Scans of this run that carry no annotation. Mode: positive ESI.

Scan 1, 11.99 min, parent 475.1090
mz=59.9929 abundance=4
mz=116.0561 abundance=85
mz=117.0592 abundance=20
mz=118.0534 abundance=21
mz=128.1483 abundance=7
mz=139.0794 abundance=9
mz=167.0751 abundance=11
mz=172.1196 abundance=100
mz=173.1224 abundance=48
mz=174.1170 abundance=25

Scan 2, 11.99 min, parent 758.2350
mz=147.0692 abundance=35
mz=149.0493 abundance=24
mz=207.0377 abundance=16
mz=221.0893 abundance=32
mz=267.0052 abundance=12
mz=281.0569 abundance=100
mz=282.0573 abundance=22
mz=326.9720 abundance=25
mz=341.0244 abundance=51
mz=342.0247 abundance=12

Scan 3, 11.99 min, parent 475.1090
mz=59.9947 abundance=5
mz=116.0559 abundance=97
mz=117.0587 abundance=18
mz=118.0521 abundance=24
mz=128.1461 abundance=5
mz=139.0785 abundance=8
mz=167.0738 abundance=10
mz=172.1196 abundance=100
mz=173.1223 abundance=37
mz=174.1165 abundance=28

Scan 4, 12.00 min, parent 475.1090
mz=116.0563 abundance=100
mz=117.0584 abundance=16
mz=118.0529 abundance=21
mz=128.1468 abundance=6
mz=139.0788 abundance=5
mz=167.0753 abundance=7
mz=172.1201 abundance=100
mz=173.1233 abundance=40
mz=174.1178 abundance=22
mz=175.1209 abundance=4

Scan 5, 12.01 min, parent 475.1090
mz=59.9933 abundance=4
mz=116.0559 abundance=100
mz=117.0590 abundance=14
mz=118.0515 abundance=22
mz=128.1429 abundance=6
mz=139.0782 abundance=6
mz=167.0754 abundance=6
mz=172.1199 abundance=99
mz=173.1221 abundance=43
mz=174.1160 abundance=25

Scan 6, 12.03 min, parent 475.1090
mz=59.9939 abundance=3
mz=116.0559 abundance=98
mz=117.0589 abundance=22
mz=118.0522 abundance=14
mz=128.1468 abundance=7
mz=139.0796 abundance=6
mz=167.0741 abundance=6
mz=172.1195 abundance=100
mz=173.1232 abundance=33
mz=174.1161 abundance=24

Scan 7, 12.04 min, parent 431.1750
mz=57.0744 abundance=5
mz=59.9948 abundance=8
mz=113.8772 abundance=4
mz=116.0565 abundance=100
mz=117.0515 abundance=3
mz=172.1203 abundance=25
mz=227.0825 abundance=6
mz=326.9727 abundance=11
mz=327.9622 abundance=4
mz=392.1264 abundance=3

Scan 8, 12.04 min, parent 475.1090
mz=116.0559 abundance=99
mz=117.0587 abundance=16
mz=118.0520 abundance=21
mz=128.1484 abundance=7
mz=139.0790 abundance=8
mz=167.0745 abundance=10
mz=172.1199 abundance=100
mz=173.1226 abundance=39
mz=174.1157 abundance=25
mz=175.1185 abundance=3

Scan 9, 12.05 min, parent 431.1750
mz=59.9899 abundance=5
mz=73.0491 abundance=4
mz=110.0626 abundance=4
mz=116.0555 abundance=100
mz=117.0606 abundance=4
mz=118.0506 abundance=4
mz=172.1219 abundance=36
mz=204.0995 abundance=4
mz=350.0889 abundance=5
mz=392.0952 abundance=11

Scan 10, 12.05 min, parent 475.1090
mz=116.0563 abundance=91
mz=117.0593 abundance=18
mz=118.0518 abundance=19
mz=128.1479 abundance=6
mz=139.0796 abundance=12
mz=167.0750 abundance=11
mz=172.1196 abundance=100
mz=173.1216 abundance=41
mz=174.1159 abundance=27
mz=175.1172 abundance=3

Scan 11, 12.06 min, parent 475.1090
mz=116.0562 abundance=97
mz=117.0582 abundance=19
mz=118.0516 abundance=21
mz=121.0670 abundance=5
mz=128.1470 abundance=6
mz=139.0788 abundance=16
mz=167.0747 abundance=14
mz=172.1192 abundance=100
mz=173.1232 abundance=43
mz=174.1175 abundance=29

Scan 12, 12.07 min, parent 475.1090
mz=116.0570 abundance=92
mz=117.0583 abundance=14
mz=118.0524 abundance=22
mz=128.1476 abundance=7
mz=139.0782 abundance=11
mz=167.0748 abundance=13
mz=172.1195 abundance=100
mz=173.1220 abundance=31
mz=174.1176 abundance=25
mz=175.1209 abundance=4

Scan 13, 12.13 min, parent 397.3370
mz=93.0742 abundance=4
mz=107.0851 abundance=7
mz=142.0782 abundance=5
mz=143.0779 abundance=17
mz=149.0272 abundance=10
mz=160.0800 abundance=10
mz=185.1316 abundance=5
mz=210.1491 abundance=13
mz=240.1065 abundance=7
mz=397.3352 abundance=100

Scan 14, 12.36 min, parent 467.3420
mz=116.0565 abundance=1
mz=172.1187 abundance=1
mz=265.1767 abundance=1
mz=323.2257 abundance=20
mz=324.2308 abundance=3
mz=325.2254 abundance=1
mz=467.3427 abundance=100

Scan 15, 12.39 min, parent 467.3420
mz=116.0578 abundance=1
mz=172.1177 abundance=1
mz=323.2257 abundance=22
mz=324.2281 abundance=4
mz=467.3420 abundance=100

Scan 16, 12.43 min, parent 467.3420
mz=116.0571 abundance=1
mz=172.1192 abundance=1
mz=283.1890 abundance=1
mz=323.2249 abundance=21
mz=324.2285 abundance=3
mz=467.3416 abundance=100

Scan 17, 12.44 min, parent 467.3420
mz=116.0574 abundance=2
mz=172.1211 abundance=2
mz=241.0539 abundance=1
mz=265.1839 abundance=1
mz=286.0320 abundance=1
mz=291.2023 abundance=1
mz=323.2248 abundance=18
mz=324.2255 abundance=3
mz=337.0186 abundance=1
mz=467.3426 abundance=100

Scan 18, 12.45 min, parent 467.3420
mz=116.0565 abundance=1
mz=149.0250 abundance=1
mz=172.1144 abundance=1
mz=241.1220 abundance=1
mz=267.1209 abundance=1
mz=283.1903 abundance=1
mz=323.2249 abundance=16
mz=324.2311 abundance=3
mz=467.3422 abundance=100

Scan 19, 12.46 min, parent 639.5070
mz=270.3250 abundance=1
mz=358.2398 abundance=1
mz=359.2665 abundance=1
mz=421.2462 abundance=1
mz=489.3042 abundance=1
mz=490.3053 abundance=1
mz=610.8684 abundance=1
mz=639.5051 abundance=100

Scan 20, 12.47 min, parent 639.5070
mz=89.0641 abundance=2
mz=91.0561 abundance=1
mz=93.0740 abundance=1
mz=475.8056 abundance=1
mz=546.2863 abundance=1
mz=611.4114 abundance=1
mz=639.5043 abundance=100

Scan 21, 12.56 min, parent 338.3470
mz=74.0631 abundance=2
mz=81.0730 abundance=3
mz=83.0890 abundance=3
mz=88.0784 abundance=13
mz=95.0888 abundance=2
mz=102.0948 abundance=9
mz=116.1096 abundance=3
mz=256.2690 abundance=100
mz=257.2724 abundance=15

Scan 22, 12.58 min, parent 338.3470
mz=83.0881 abundance=4
mz=88.0790 abundance=14
mz=93.0745 abundance=3
mz=95.0887 abundance=3
mz=97.1045 abundance=3
mz=102.0934 abundance=8
mz=116.1103 abundance=2
mz=130.1261 abundance=3
mz=256.2690 abundance=100
mz=257.2722 abundance=17

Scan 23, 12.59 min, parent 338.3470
mz=83.0879 abundance=4
mz=88.0781 abundance=13
mz=93.0741 abundance=3
mz=95.0893 abundance=2
mz=97.1039 abundance=3
mz=102.0953 abundance=11
mz=109.1051 abundance=3
mz=116.1095 abundance=4
mz=256.2691 abundance=100
mz=257.2710 abundance=15

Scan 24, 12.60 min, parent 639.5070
mz=89.0638 abundance=3
mz=133.0916 abundance=3
mz=177.1166 abundance=1
mz=208.1329 abundance=2
mz=283.1405 abundance=1
mz=311.1047 abundance=1
mz=359.2601 abundance=1
mz=419.2312 abundance=1
mz=451.2948 abundance=2
mz=639.5044 abundance=100

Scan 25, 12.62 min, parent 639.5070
mz=89.0625 abundance=3
mz=133.0900 abundance=2
mz=266.0844 abundance=1
mz=337.2737 abundance=1
mz=354.0403 abundance=2
mz=451.3262 abundance=2
mz=488.3040 abundance=2
mz=489.3003 abundance=3
mz=507.2863 abundance=1
mz=639.5068 abundance=100

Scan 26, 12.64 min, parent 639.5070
mz=89.0648 abundance=2
mz=133.0943 abundance=2
mz=186.0251 abundance=2
mz=199.0431 abundance=2
mz=367.1845 abundance=2
mz=377.2234 abundance=4
mz=382.3978 abundance=2
mz=419.2306 abundance=2
mz=529.4099 abundance=2
mz=639.5068 abundance=100

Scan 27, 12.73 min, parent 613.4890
mz=116.0581 abundance=3
mz=186.9948 abundance=3
mz=224.0553 abundance=3
mz=333.2429 abundance=4
mz=410.0523 abundance=4
mz=438.2064 abundance=3
mz=440.2449 abundance=5
mz=570.3246 abundance=3
mz=581.3719 abundance=3
mz=613.4905 abundance=100

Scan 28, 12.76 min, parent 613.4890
mz=74.0983 abundance=4
mz=95.0870 abundance=4
mz=121.1041 abundance=6
mz=276.0848 abundance=3
mz=278.1010 abundance=4
mz=291.1644 abundance=4
mz=292.1119 abundance=5
mz=337.2896 abundance=3
mz=474.2067 abundance=5
mz=613.4904 abundance=100

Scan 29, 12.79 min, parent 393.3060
mz=93.0375 abundance=2
mz=121.0323 abundance=11
mz=122.0366 abundance=4
mz=149.0271 abundance=100
mz=150.0306 abundance=56
mz=151.0325 abundance=6

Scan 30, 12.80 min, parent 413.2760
mz=81.0722 abundance=5
mz=115.0542 abundance=5
mz=116.0564 abundance=15
mz=149.0911 abundance=6
mz=171.0130 abundance=17
mz=172.1171 abundance=10
mz=189.0195 abundance=100
mz=301.1479 abundance=60
mz=302.1590 abundance=19
mz=413.2721 abundance=25

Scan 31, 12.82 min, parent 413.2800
mz=74.0095 abundance=6
mz=88.0240 abundance=8
mz=116.0560 abundance=26
mz=171.0111 abundance=27
mz=172.1210 abundance=18
mz=189.0216 abundance=78
mz=190.9109 abundance=9
mz=257.3065 abundance=8
mz=301.1484 abundance=100
mz=302.1542 abundance=6

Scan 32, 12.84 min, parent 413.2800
mz=73.0491 abundance=19
mz=88.0273 abundance=15
mz=116.0558 abundance=88
mz=158.0768 abundance=12
mz=171.0096 abundance=35
mz=189.0217 abundance=100
mz=267.0031 abundance=12
mz=301.1457 abundance=69
mz=302.1521 abundance=15
mz=413.2776 abundance=15

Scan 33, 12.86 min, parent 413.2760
mz=73.0487 abundance=32
mz=116.0570 abundance=100
mz=171.0070 abundance=62
mz=189.0218 abundance=55
mz=190.0234 abundance=33
mz=201.0382 abundance=25
mz=267.0060 abundance=29
mz=269.0073 abundance=23
mz=301.1484 abundance=79
mz=326.9682 abundance=29

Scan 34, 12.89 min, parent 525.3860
mz=323.2241 abundance=4
mz=324.2285 abundance=1
mz=341.2333 abundance=1
mz=381.2677 abundance=36
mz=382.2707 abundance=7
mz=525.3842 abundance=100

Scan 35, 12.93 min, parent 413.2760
mz=73.0511 abundance=27
mz=88.0255 abundance=27
mz=91.0578 abundance=18
mz=109.0676 abundance=22
mz=116.0558 abundance=100
mz=150.0428 abundance=18
mz=201.0354 abundance=21
mz=301.1517 abundance=42
mz=326.9748 abundance=57
mz=359.1309 abundance=17

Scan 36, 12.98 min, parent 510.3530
mz=72.0902 abundance=3
mz=88.0780 abundance=3
mz=147.0987 abundance=4
mz=186.0871 abundance=3
mz=214.1206 abundance=3
mz=215.0939 abundance=4
mz=255.1133 abundance=4
mz=287.1528 abundance=5
mz=507.2780 abundance=4
mz=510.3479 abundance=100

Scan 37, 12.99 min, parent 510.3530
mz=119.0913 abundance=3
mz=169.0770 abundance=3
mz=184.0548 abundance=3
mz=213.1154 abundance=5
mz=243.1231 abundance=3
mz=243.2124 abundance=4
mz=257.2641 abundance=4
mz=306.1065 abundance=4
mz=507.2923 abundance=4
mz=510.3516 abundance=100

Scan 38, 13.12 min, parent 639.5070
mz=337.2797 abundance=19
mz=426.2032 abundance=36
mz=427.2095 abundance=8
mz=428.2013 abundance=12
mz=438.2031 abundance=26
mz=439.2065 abundance=7
mz=472.1917 abundance=100
mz=473.1968 abundance=21
mz=474.1922 abundance=17
mz=639.5052 abundance=83

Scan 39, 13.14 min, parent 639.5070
mz=337.2777 abundance=18
mz=426.2039 abundance=39
mz=428.2053 abundance=8
mz=438.2036 abundance=33
mz=439.2046 abundance=9
mz=440.2042 abundance=9
mz=472.1917 abundance=100
mz=473.1945 abundance=20
mz=474.1909 abundance=26
mz=639.5067 abundance=81

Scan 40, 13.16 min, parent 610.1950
mz=73.0499 abundance=27
mz=147.0693 abundance=35
mz=149.0489 abundance=23
mz=221.0894 abundance=56
mz=267.0049 abundance=100
mz=268.0053 abundance=20
mz=268.9889 abundance=37
mz=281.0567 abundance=69
mz=355.0767 abundance=38
mz=400.9917 abundance=34

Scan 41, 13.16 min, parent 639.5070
mz=337.2804 abundance=16
mz=359.2637 abundance=7
mz=426.2035 abundance=28
mz=438.2044 abundance=38
mz=439.2102 abundance=9
mz=440.1992 abundance=8
mz=472.1910 abundance=100
mz=473.1942 abundance=20
mz=474.1919 abundance=27
mz=639.5070 abundance=62

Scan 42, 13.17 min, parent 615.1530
mz=81.0737 abundance=1
mz=95.0882 abundance=1
mz=107.0896 abundance=1
mz=119.0889 abundance=1
mz=121.1049 abundance=1
mz=123.1208 abundance=1
mz=135.1187 abundance=1
mz=267.0084 abundance=1
mz=269.0031 abundance=1
mz=615.1484 abundance=100

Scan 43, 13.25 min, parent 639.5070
mz=331.1276 abundance=5
mz=337.2827 abundance=5
mz=426.2022 abundance=8
mz=438.2018 abundance=49
mz=439.2064 abundance=9
mz=440.2039 abundance=8
mz=472.1914 abundance=100
mz=473.1931 abundance=20
mz=474.1895 abundance=27
mz=639.5031 abundance=25

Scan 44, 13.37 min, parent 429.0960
mz=73.0498 abundance=63
mz=147.0699 abundance=76
mz=149.0484 abundance=57
mz=150.0498 abundance=16
mz=207.0373 abundance=21
mz=212.2412 abundance=27
mz=230.2525 abundance=100
mz=231.2582 abundance=15
mz=324.9918 abundance=52
mz=415.1544 abundance=39

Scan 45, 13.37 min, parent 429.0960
mz=73.0495 abundance=68
mz=147.0694 abundance=88
mz=149.0494 abundance=52
mz=212.2425 abundance=31
mz=230.2538 abundance=100
mz=231.2547 abundance=17
mz=324.9951 abundance=40
mz=325.9930 abundance=25
mz=341.0274 abundance=37
mz=415.1524 abundance=29

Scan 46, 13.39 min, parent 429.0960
mz=73.0499 abundance=81
mz=147.0686 abundance=100
mz=149.0496 abundance=88
mz=207.0363 abundance=23
mz=212.2409 abundance=17
mz=230.2532 abundance=82
mz=324.9917 abundance=65
mz=341.0220 abundance=22
mz=342.0312 abundance=23
mz=415.1525 abundance=43

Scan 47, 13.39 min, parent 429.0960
mz=73.0503 abundance=71
mz=147.0697 abundance=100
mz=148.0690 abundance=20
mz=149.0486 abundance=72
mz=150.0524 abundance=20
mz=212.2385 abundance=16
mz=230.2504 abundance=82
mz=324.9917 abundance=40
mz=341.0268 abundance=22
mz=415.1482 abundance=17

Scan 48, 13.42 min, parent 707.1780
mz=95.0882 abundance=4
mz=96.0825 abundance=3
mz=105.0722 abundance=4
mz=119.0885 abundance=3
mz=252.2381 abundance=17
mz=276.2739 abundance=52
mz=277.2805 abundance=6
mz=482.4785 abundance=6
mz=510.4736 abundance=8
mz=707.1783 abundance=100

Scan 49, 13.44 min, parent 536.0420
mz=133.0970 abundance=22
mz=145.0601 abundance=19
mz=172.1153 abundance=20
mz=228.0707 abundance=27
mz=281.1609 abundance=17
mz=282.1590 abundance=16
mz=318.7923 abundance=31
mz=321.1686 abundance=100
mz=323.1684 abundance=60
mz=333.1716 abundance=47

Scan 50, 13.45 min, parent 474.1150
mz=57.0720 abundance=2
mz=59.9933 abundance=3
mz=116.0560 abundance=97
mz=117.0591 abundance=8
mz=118.0518 abundance=10
mz=128.1460 abundance=6
mz=172.1195 abundance=100
mz=173.1221 abundance=17
mz=174.1165 abundance=13

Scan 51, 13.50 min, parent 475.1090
mz=57.0713 abundance=3
mz=59.9935 abundance=4
mz=116.0559 abundance=100
mz=117.0592 abundance=20
mz=118.0516 abundance=21
mz=128.1461 abundance=5
mz=172.1196 abundance=96
mz=173.1226 abundance=44
mz=174.1164 abundance=27
mz=175.1208 abundance=4

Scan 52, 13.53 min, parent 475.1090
mz=57.0719 abundance=3
mz=59.9939 abundance=3
mz=116.0562 abundance=100
mz=117.0588 abundance=22
mz=118.0522 abundance=24
mz=128.1465 abundance=6
mz=172.1196 abundance=98
mz=173.1224 abundance=43
mz=174.1165 abundance=29
mz=175.1191 abundance=4

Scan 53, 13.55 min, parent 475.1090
mz=57.0721 abundance=3
mz=59.9934 abundance=3
mz=116.0561 abundance=100
mz=117.0590 abundance=24
mz=118.0523 abundance=27
mz=128.1465 abundance=6
mz=172.1195 abundance=99
mz=173.1222 abundance=47
mz=174.1164 abundance=32
mz=175.1191 abundance=4

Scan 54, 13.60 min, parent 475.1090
mz=59.9937 abundance=4
mz=116.0563 abundance=98
mz=117.0590 abundance=20
mz=118.0523 abundance=20
mz=128.1469 abundance=5
mz=172.1196 abundance=100
mz=173.1223 abundance=43
mz=174.1165 abundance=28
mz=175.1190 abundance=4

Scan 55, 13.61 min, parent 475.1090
mz=57.0707 abundance=2
mz=59.9930 abundance=4
mz=116.0561 abundance=96
mz=117.0589 abundance=17
mz=118.0520 abundance=24
mz=128.1462 abundance=6
mz=172.1196 abundance=100
mz=173.1226 abundance=39
mz=174.1162 abundance=22
mz=175.1162 abundance=5

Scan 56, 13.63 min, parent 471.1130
mz=59.9932 abundance=3
mz=116.0561 abundance=85
mz=117.0587 abundance=4
mz=128.1462 abundance=5
mz=172.1196 abundance=100
mz=172.1556 abundance=3
mz=173.1217 abundance=10
mz=174.1167 abundance=2

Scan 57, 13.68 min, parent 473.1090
mz=59.9928 abundance=2
mz=116.0560 abundance=88
mz=117.0590 abundance=7
mz=118.0516 abundance=5
mz=128.1468 abundance=4
mz=172.1193 abundance=100
mz=173.1230 abundance=10
mz=174.1156 abundance=8

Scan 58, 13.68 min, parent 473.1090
mz=59.9931 abundance=2
mz=116.0564 abundance=85
mz=117.0603 abundance=6
mz=118.0533 abundance=7
mz=128.1466 abundance=5
mz=172.1193 abundance=100
mz=173.1230 abundance=16
mz=174.1183 abundance=8
mz=473.1139 abundance=3

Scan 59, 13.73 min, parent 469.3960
mz=116.0556 abundance=20
mz=128.1483 abundance=2
mz=172.0146 abundance=1
mz=172.1196 abundance=27
mz=173.1230 abundance=1
mz=278.0888 abundance=1
mz=280.1001 abundance=7
mz=281.1025 abundance=1
mz=314.0870 abundance=2
mz=469.3932 abundance=100

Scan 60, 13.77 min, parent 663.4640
mz=327.0830 abundance=33
mz=328.0875 abundance=3
mz=383.1458 abundance=57
mz=384.1487 abundance=8
mz=439.2098 abundance=88
mz=440.2129 abundance=20
mz=495.2733 abundance=100
mz=496.2758 abundance=28
mz=497.2830 abundance=3
mz=551.3364 abundance=9

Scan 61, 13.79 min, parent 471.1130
mz=116.0555 abundance=72
mz=117.0587 abundance=4
mz=128.1466 abundance=6
mz=172.1192 abundance=100
mz=173.1257 abundance=6
mz=199.9420 abundance=4
mz=228.9146 abundance=4
mz=230.9086 abundance=4
mz=261.8936 abundance=8
mz=281.1086 abundance=4

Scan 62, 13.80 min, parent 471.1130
mz=59.9919 abundance=4
mz=116.0563 abundance=72
mz=117.0596 abundance=3
mz=128.1462 abundance=5
mz=172.1194 abundance=100
mz=173.1226 abundance=7
mz=197.9474 abundance=8
mz=228.9126 abundance=9
mz=230.9095 abundance=5
mz=261.8931 abundance=11

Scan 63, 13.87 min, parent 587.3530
mz=278.1010 abundance=20
mz=373.1763 abundance=100
mz=374.1794 abundance=16
mz=375.1758 abundance=31
mz=385.1758 abundance=94
mz=386.1803 abundance=18
mz=387.1746 abundance=33
mz=419.1646 abundance=79
mz=420.1685 abundance=17
mz=421.1629 abundance=37

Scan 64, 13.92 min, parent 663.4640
mz=327.0826 abundance=30
mz=328.0885 abundance=4
mz=383.1464 abundance=56
mz=384.1497 abundance=11
mz=439.2092 abundance=91
mz=440.2127 abundance=18
mz=495.2729 abundance=100
mz=496.2763 abundance=28
mz=497.2792 abundance=3
mz=551.3365 abundance=10

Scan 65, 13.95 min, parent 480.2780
mz=171.0240 abundance=12
mz=251.0894 abundance=11
mz=266.1010 abundance=93
mz=267.1110 abundance=18
mz=268.1006 abundance=37
mz=278.1013 abundance=100
mz=279.1069 abundance=17
mz=280.1006 abundance=39
mz=312.0897 abundance=30
mz=314.0883 abundance=13

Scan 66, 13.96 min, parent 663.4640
mz=327.0827 abundance=32
mz=328.0860 abundance=4
mz=383.1462 abundance=52
mz=384.1490 abundance=9
mz=439.2093 abundance=80
mz=440.2117 abundance=15
mz=495.2733 abundance=100
mz=496.2757 abundance=22
mz=551.3374 abundance=9
mz=552.3373 abundance=3

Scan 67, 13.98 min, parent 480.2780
mz=170.0146 abundance=10
mz=171.0245 abundance=12
mz=266.1010 abundance=56
mz=267.1119 abundance=10
mz=268.1006 abundance=22
mz=278.1016 abundance=100
mz=279.1065 abundance=18
mz=280.1001 abundance=46
mz=312.0898 abundance=31
mz=314.0885 abundance=15

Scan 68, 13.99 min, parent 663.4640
mz=327.0831 abundance=29
mz=328.0897 abundance=3
mz=383.1465 abundance=53
mz=384.1510 abundance=8
mz=439.2112 abundance=81
mz=440.2162 abundance=17
mz=495.2741 abundance=100
mz=496.2764 abundance=27
mz=551.3398 abundance=8
mz=552.3370 abundance=3

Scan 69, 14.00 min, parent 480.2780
mz=170.0155 abundance=9
mz=171.0242 abundance=11
mz=251.0894 abundance=10
mz=266.1017 abundance=37
mz=268.1008 abundance=14
mz=278.1014 abundance=100
mz=279.1061 abundance=18
mz=280.1006 abundance=44
mz=312.0902 abundance=26
mz=314.0876 abundance=14

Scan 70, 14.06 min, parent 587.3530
mz=224.0532 abundance=8
mz=278.1018 abundance=7
mz=358.1631 abundance=7
mz=373.1755 abundance=8
mz=385.1756 abundance=100
mz=386.1795 abundance=21
mz=387.1756 abundance=40
mz=419.1646 abundance=55
mz=420.1665 abundance=12
mz=421.1628 abundance=23

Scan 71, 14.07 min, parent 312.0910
mz=91.0569 abundance=71
mz=93.0740 abundance=34
mz=105.0750 abundance=72
mz=107.0885 abundance=93
mz=115.9581 abundance=69
mz=170.0173 abundance=58
mz=171.0282 abundance=100
mz=251.0910 abundance=32
mz=278.1041 abundance=34
mz=280.0997 abundance=33

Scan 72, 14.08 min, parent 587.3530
mz=170.0096 abundance=5
mz=224.0523 abundance=7
mz=278.0991 abundance=6
mz=373.1745 abundance=7
mz=385.1760 abundance=100
mz=386.1793 abundance=21
mz=387.1745 abundance=37
mz=419.1649 abundance=48
mz=420.1682 abundance=11
mz=421.1627 abundance=21

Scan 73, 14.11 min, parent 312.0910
mz=79.0584 abundance=37
mz=107.0884 abundance=100
mz=115.9579 abundance=66
mz=140.9809 abundance=32
mz=169.0145 abundance=43
mz=170.0111 abundance=54
mz=171.0235 abundance=86
mz=173.0248 abundance=32
mz=251.0876 abundance=30
mz=278.1003 abundance=65

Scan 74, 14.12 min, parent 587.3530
mz=170.0114 abundance=5
mz=223.0431 abundance=5
mz=224.0531 abundance=5
mz=373.1751 abundance=5
mz=385.1760 abundance=100
mz=386.1794 abundance=19
mz=387.1752 abundance=36
mz=419.1647 abundance=43
mz=420.1671 abundance=8
mz=421.1634 abundance=19

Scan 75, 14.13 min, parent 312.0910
mz=91.0567 abundance=32
mz=105.0718 abundance=52
mz=107.0884 abundance=65
mz=117.9552 abundance=22
mz=142.9770 abundance=25
mz=168.9977 abundance=27
mz=170.0202 abundance=40
mz=171.0247 abundance=100
mz=172.0193 abundance=24
mz=278.1039 abundance=38

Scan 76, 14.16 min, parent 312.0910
mz=107.0877 abundance=99
mz=115.9583 abundance=45
mz=117.9551 abundance=37
mz=119.0868 abundance=47
mz=140.9816 abundance=46
mz=170.0141 abundance=73
mz=171.0266 abundance=100
mz=173.0230 abundance=40
mz=187.0173 abundance=51
mz=278.1012 abundance=42

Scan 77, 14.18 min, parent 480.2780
mz=170.0169 abundance=10
mz=171.0229 abundance=7
mz=251.0893 abundance=8
mz=276.0852 abundance=4
mz=278.1011 abundance=100
mz=279.1057 abundance=16
mz=280.1003 abundance=40
mz=281.1047 abundance=4
mz=312.0896 abundance=17
mz=314.0879 abundance=8

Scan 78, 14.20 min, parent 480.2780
mz=170.0171 abundance=6
mz=171.0225 abundance=5
mz=251.0881 abundance=6
mz=276.0862 abundance=4
mz=278.1019 abundance=100
mz=279.1068 abundance=16
mz=280.1007 abundance=40
mz=281.1047 abundance=4
mz=312.0899 abundance=15
mz=314.0888 abundance=6

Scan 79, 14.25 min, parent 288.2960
mz=70.0689 abundance=30
mz=85.1074 abundance=14
mz=86.0655 abundance=11
mz=88.0795 abundance=100
mz=102.0942 abundance=24
mz=106.0915 abundance=50
mz=107.0880 abundance=22
mz=252.9465 abundance=12
mz=270.2777 abundance=27
mz=288.2979 abundance=69

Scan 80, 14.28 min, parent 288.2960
mz=70.0609 abundance=10
mz=70.0684 abundance=14
mz=88.0792 abundance=100
mz=106.0896 abundance=61
mz=145.1035 abundance=10
mz=176.9872 abundance=9
mz=226.2523 abundance=10
mz=227.0236 abundance=11
mz=248.9987 abundance=15
mz=288.2949 abundance=24

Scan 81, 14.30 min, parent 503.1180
mz=147.0690 abundance=64
mz=147.1187 abundance=16
mz=149.0483 abundance=29
mz=265.0281 abundance=43
mz=281.0552 abundance=100
mz=282.0505 abundance=37
mz=326.9662 abundance=42
mz=327.9691 abundance=19
mz=332.1543 abundance=20
mz=366.1361 abundance=17

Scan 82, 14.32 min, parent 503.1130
mz=147.0696 abundance=47
mz=149.0487 abundance=51
mz=200.0640 abundance=21
mz=265.0239 abundance=48
mz=281.0559 abundance=100
mz=282.0554 abundance=31
mz=320.1485 abundance=53
mz=326.9789 abundance=28
mz=327.9741 abundance=20
mz=332.1491 abundance=32

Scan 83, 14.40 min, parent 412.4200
mz=95.0880 abundance=6
mz=107.0889 abundance=7
mz=116.9796 abundance=8
mz=159.0267 abundance=26
mz=171.0266 abundance=22
mz=205.0158 abundance=10
mz=212.2426 abundance=22
mz=227.2064 abundance=10
mz=230.2523 abundance=100
mz=231.2576 abundance=11

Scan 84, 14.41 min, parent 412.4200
mz=107.0883 abundance=5
mz=116.9792 abundance=6
mz=159.0268 abundance=21
mz=171.0268 abundance=22
mz=205.0158 abundance=9
mz=212.2428 abundance=31
mz=213.2477 abundance=5
mz=227.2070 abundance=11
mz=230.2528 abundance=100
mz=231.2555 abundance=15

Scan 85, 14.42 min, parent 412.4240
mz=107.0893 abundance=6
mz=116.9794 abundance=5
mz=159.0276 abundance=17
mz=171.0269 abundance=14
mz=205.0157 abundance=8
mz=212.2429 abundance=20
mz=213.2462 abundance=5
mz=227.2066 abundance=9
mz=230.2527 abundance=100
mz=231.2562 abundance=13

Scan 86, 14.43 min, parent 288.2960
mz=70.0644 abundance=11
mz=70.0709 abundance=34
mz=88.0788 abundance=100
mz=102.0967 abundance=11
mz=106.0897 abundance=71
mz=179.0852 abundance=17
mz=201.1414 abundance=18
mz=252.9641 abundance=19
mz=270.2966 abundance=16
mz=288.2961 abundance=37

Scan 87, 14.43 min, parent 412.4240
mz=107.0865 abundance=4
mz=116.9803 abundance=5
mz=159.0269 abundance=18
mz=171.0278 abundance=15
mz=205.0152 abundance=8
mz=212.2424 abundance=26
mz=213.2443 abundance=3
mz=227.2026 abundance=9
mz=230.2522 abundance=100
mz=231.2555 abundance=11

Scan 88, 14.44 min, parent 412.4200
mz=116.0541 abundance=4
mz=116.9788 abundance=6
mz=150.9706 abundance=3
mz=159.0265 abundance=15
mz=171.0260 abundance=16
mz=205.0157 abundance=10
mz=212.2414 abundance=23
mz=227.2072 abundance=8
mz=230.2529 abundance=100
mz=231.2547 abundance=11

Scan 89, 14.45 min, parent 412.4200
mz=95.0872 abundance=6
mz=107.0894 abundance=4
mz=116.9795 abundance=5
mz=159.0266 abundance=20
mz=171.0268 abundance=12
mz=205.0158 abundance=9
mz=212.2407 abundance=24
mz=227.2057 abundance=13
mz=230.2521 abundance=100
mz=231.2535 abundance=10

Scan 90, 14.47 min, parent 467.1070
mz=95.0923 abundance=11
mz=96.0912 abundance=10
mz=108.9221 abundance=7
mz=109.1019 abundance=7
mz=129.0723 abundance=12
mz=204.0883 abundance=7
mz=238.1713 abundance=10
mz=310.3340 abundance=8
mz=316.1059 abundance=8
mz=467.1096 abundance=100

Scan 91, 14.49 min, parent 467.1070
mz=79.0588 abundance=6
mz=91.0530 abundance=9
mz=93.0640 abundance=9
mz=109.1060 abundance=16
mz=125.9733 abundance=13
mz=222.1467 abundance=8
mz=225.0562 abundance=7
mz=255.0842 abundance=13
mz=255.1072 abundance=7
mz=467.1076 abundance=100

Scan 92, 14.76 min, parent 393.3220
mz=109.1053 abundance=12
mz=155.0896 abundance=11
mz=157.1039 abundance=14
mz=197.1371 abundance=11
mz=209.1370 abundance=19
mz=224.1622 abundance=13
mz=253.1635 abundance=64
mz=254.1667 abundance=12
mz=268.1872 abundance=100
mz=269.1896 abundance=14

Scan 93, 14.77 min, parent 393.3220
mz=155.0854 abundance=10
mz=159.0831 abundance=10
mz=171.1196 abundance=17
mz=183.1231 abundance=13
mz=209.1369 abundance=25
mz=225.1686 abundance=11
mz=253.1627 abundance=57
mz=254.1702 abundance=13
mz=268.1867 abundance=100
mz=269.1905 abundance=28

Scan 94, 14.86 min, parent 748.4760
mz=534.2979 abundance=15
mz=535.3021 abundance=5
mz=536.2991 abundance=5
mz=546.2977 abundance=37
mz=547.3056 abundance=17
mz=548.2996 abundance=15
mz=580.2871 abundance=100
mz=581.2924 abundance=40
mz=582.2869 abundance=48
mz=583.2899 abundance=7

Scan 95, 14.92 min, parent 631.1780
mz=252.1739 abundance=4
mz=280.0788 abundance=5
mz=283.0580 abundance=3
mz=316.9324 abundance=4
mz=323.1789 abundance=3
mz=440.2401 abundance=3
mz=442.2333 abundance=14
mz=443.2447 abundance=7
mz=619.7773 abundance=4
mz=631.1780 abundance=100

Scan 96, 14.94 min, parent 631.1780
mz=82.0702 abundance=6
mz=116.0589 abundance=9
mz=172.1223 abundance=6
mz=266.9998 abundance=7
mz=421.1528 abundance=16
mz=429.1592 abundance=6
mz=442.2362 abundance=9
mz=595.3907 abundance=5
mz=614.5631 abundance=6
mz=631.1803 abundance=100

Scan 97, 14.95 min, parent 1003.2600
mz=675.4395 abundance=1
mz=848.4818 abundance=3
mz=849.4896 abundance=3
mz=850.4937 abundance=3
mz=1003.2562 abundance=100

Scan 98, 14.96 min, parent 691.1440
mz=487.3168 abundance=1
mz=489.2977 abundance=1
mz=691.1470 abundance=100

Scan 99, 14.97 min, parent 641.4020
mz=224.0539 abundance=8
mz=427.2234 abundance=35
mz=428.2349 abundance=17
mz=429.2253 abundance=12
mz=439.2234 abundance=100
mz=440.2305 abundance=36
mz=441.2240 abundance=44
mz=473.2118 abundance=76
mz=474.2170 abundance=28
mz=475.2106 abundance=38

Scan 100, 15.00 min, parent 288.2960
mz=70.0566 abundance=10
mz=70.0668 abundance=33
mz=71.0744 abundance=10
mz=71.0880 abundance=8
mz=88.0777 abundance=100
mz=106.0899 abundance=48
mz=120.0644 abundance=8
mz=132.9851 abundance=12
mz=222.9339 abundance=11
mz=288.2924 abundance=37

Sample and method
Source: Bacillus velezensis and Gaeumannomyces graminis
Mass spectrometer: Xevo G2 Q-Tof
Preparation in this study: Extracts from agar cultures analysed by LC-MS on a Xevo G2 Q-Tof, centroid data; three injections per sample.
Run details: treatment: co-culture with G. graminis; setting: co-culture zone, pathogen side
Data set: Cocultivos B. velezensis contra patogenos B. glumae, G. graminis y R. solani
